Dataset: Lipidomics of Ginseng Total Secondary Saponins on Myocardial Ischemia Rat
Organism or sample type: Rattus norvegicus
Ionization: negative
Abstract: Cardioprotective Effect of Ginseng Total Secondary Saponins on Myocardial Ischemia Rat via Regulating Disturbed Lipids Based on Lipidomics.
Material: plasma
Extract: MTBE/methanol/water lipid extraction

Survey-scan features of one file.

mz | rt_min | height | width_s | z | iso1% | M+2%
853.644 | 12.67 | 3.0e4 | 10 | - | - | -
831.631 | 12.67 | 8.6e3 | 7 | 1 | 26 | -
582.511 | 12.67 | 8.1e3 | 4 | - | - | -
830.591 | 12.69 | 2.6e6 | 7 | 1 | 46 | 11
415.296 | 12.69 | 7.7e4 | 6 | 2 | 58 | -
770.571 | 12.69 | 2.2e4 | 6 | 1 | 44 | -
415.301 | 12.69 | 2.1e4 | 6 | 2 | 48 | -
831.574 | 12.69 | 2.1e4 | 8 | - | - | -
863.564 | 12.69 | 7.2e3 | 6 | - | - | -
898.580 | 12.72 | 6.0e4 | 8 | 1 | 54 | 15
820.564 | 12.72 | 3.9e4 | 7 | 1 | 42 | 22
716.525 | 12.72 | 1.3e4 | 5 | - | - | -
823.563 | 12.72 | 8.0e3 | 6 | - | - | -
830.454 | 12.72 | 6.6e3 | 7 | 1 | 43 | -
880.608 | 12.74 | 2.1e5 | 5 | 1 | 55 | 14
766.540 | 12.74 | 6.3e4 | 7 | 1 | 50 | -
774.545 | 12.76 | 3.7e4 | 5 | 1 | 45 | -
847.582 | 12.76 | 3.3e4 | 9 | 1 | 33 | 11
846.579 | 12.76 | 2.7e4 | 12 | - | - | -
792.577 | 12.76 | 1.3e4 | 8 | 1 | 58 | -
856.607 | 12.77 | 1.0e6 | 8 | 1 | 49 | 12
428.304 | 12.77 | 3.4e4 | 8 | 2 | 53 | -
762.567 | 12.77 | 1.9e4 | 4 | 1 | 40 | -
796.587 | 12.77 | 8.5e3 | 6 | - | - | -
428.309 | 12.77 | 7.7e3 | 7 | 2 | 39 | -
789.614 | 12.77 | 6.9e3 | 6 | - | - | -
848.573 | 12.77 | 6.2e3 | 6 | 1 | 58 | -
868.608 | 12.79 | 1.1e5 | 6 | 1 | 48 | 12
764.582 | 12.79 | 6.6e4 | 6 | 1 | 50 | 11
742.540 | 12.79 | 5.4e4 | 5 | 1 | 47 | -
818.593 | 12.79 | 3.5e4 | 7 | 1 | 46 | 11
838.598 | 12.79 | 2.7e4 | 5 | 1 | 63 | -
866.629 | 12.79 | 1.7e4 | 9 | 1 | 49 | -
874.603 | 12.79 | 6.9e3 | 7 | - | - | -
873.671 | 12.79 | 6.8e3 | 4 | 1 | 65 | -
906.624 | 12.81 | 1.1e4 | 11 | - | - | -
788.583 | 12.81 | 9.4e3 | 5 | 1 | 47 | 34
815.630 | 12.81 | 7.0e3 | 7 | - | - | -
790.598 | 12.83 | 1.1e5 | 6 | 1 | 46 | 11
840.613 | 12.83 | 7.2e4 | 6 | 1 | 50 | 13
924.597 | 12.83 | 3.0e4 | 11 | 1 | 51 | 13
841.645 | 12.83 | 1.6e4 | 5 | 1 | 53 | 16
858.585 | 12.83 | 8.3e3 | 7 | 1 | 49 | -
908.601 | 12.83 | 6.1e3 | 4 | 1 | 59 | -
882.623 | 12.84 | 2.8e5 | 5 | 1 | 52 | 14
844.608 | 12.84 | 1.3e5 | 6 | 1 | 50 | 11
873.599 | 12.84 | 1.9e4 | 10 | - | - | -
885.551 | 12.84 | 1.4e4 | 13 | - | - | -
950.612 | 12.84 | 1.3e4 | 5 | 1 | 56 | -
872.596 | 12.84 | 1.2e4 | 4 | - | - | -
912.596 | 12.84 | 9.9e3 | 6 | 1 | 48 | -
441.312 | 12.84 | 9.4e3 | 4 | 2 | 56 | -
879.596 | 12.84 | 8.7e3 | 14 | - | - | -
776.561 | 12.86 | 3.8e4 | 6 | 1 | 52 | -
892.644 | 12.86 | 1.3e4 | 4 | 1 | 44 | -
803.564 | 12.86 | 1.3e4 | 15 | - | - | -
768.555 | 12.86 | 8.0e3 | 5 | 1 | 47 | -
816.613 | 12.88 | 1.9e4 | 6 | 1 | 55 | 14
851.564 | 12.88 | 7.3e3 | 12 | - | - | -
806.591 | 12.90 | 5.6e5 | 5 | 1 | 43 | 9
750.545 | 12.90 | 2.4e5 | 4 | 1 | 43 | 9
874.580 | 12.90 | 3.7e4 | 5 | 1 | 50 | -
796.564 | 12.90 | 1.9e4 | 5 | 1 | 47 | -
870.624 | 12.90 | 1.5e4 | 6 | 1 | 51 | 35
818.532 | 12.90 | 1.3e4 | 4 | 1 | 43 | -
778.577 | 12.90 | 6.9e3 | 5 | 1 | 54 | -
700.529 | 12.92 | 2.6e4 | 5 | 1 | 40 | -
803.629 | 12.93 | 7.6e4 | 6 | 1 | 46 | 8
822.580 | 12.93 | 3.2e4 | 6 | 1 | 66 | 32
752.562 | 12.93 | 1.6e4 | 6 | 1 | 43 | -
908.640 | 12.93 | 1.6e4 | 5 | 1 | 54 | -
916.570 | 12.93 | 6.5e3 | 8 | - | - | -
832.607 | 12.95 | 1.3e6 | 5 | 1 | 46 | 12
900.596 | 12.95 | 4.8e4 | 7 | 1 | 59 | 17
416.304 | 12.95 | 4.0e4 | 6 | 2 | 51 | -
416.309 | 12.95 | 1.0e4 | 4 | 2 | 33 | -
871.615 | 12.95 | 7.0e3 | 8 | 1 | 74 | -
829.645 | 12.97 | 2.5e5 | 8 | 1 | 47 | 13
877.216 | 12.97 | 2.7e4 | 5 | 1 | 65 | 50
849.598 | 12.97 | 2.3e4 | 8 | 1 | 43 | -
726.545 | 12.97 | 1.8e4 | 6 | 1 | 39 | -
833.591 | 12.97 | 1.7e4 | 7 | 1 | 36 | -
772.587 | 12.97 | 1.3e4 | 5 | 1 | 54 | -
855.659 | 12.99 | 1.6e6 | 6 | 1 | 49 | 12
858.623 | 12.99 | 2.0e5 | 6 | 1 | 49 | 14
427.830 | 12.99 | 5.1e4 | 6 | 2 | 56 | -
845.632 | 12.99 | 5.0e4 | 8 | 1 | 63 | 14
795.639 | 12.99 | 1.5e4 | 6 | 1 | 54 | -
427.836 | 12.99 | 1.3e4 | 6 | 2 | 41 | -
923.648 | 13.00 | 6.5e4 | 7 | 1 | 54 | 14
872.651 | 13.00 | 3.3e4 | 7 | 1 | 51 | 10
939.622 | 13.00 | 7.5e3 | 7 | - | - | -
414.822 | 13.00 | 7.0e3 | 7 | - | - | -
884.640 | 13.02 | 2.4e4 | 8 | 1 | 49 | 17
897.632 | 13.02 | 2.2e4 | 8 | 1 | 49 | -
913.620 | 13.02 | 9.2e3 | 8 | 1 | 71 | 48
926.612 | 13.02 | 9.1e3 | 7 | 1 | 52 | -
819.616 | 13.02 | 7.6e3 | 11 | - | - | -
820.620 | 13.02 | 6.7e3 | 7 | - | - | -
820.607 | 13.06 | 1.5e4 | 5 | 1 | 61 | 18
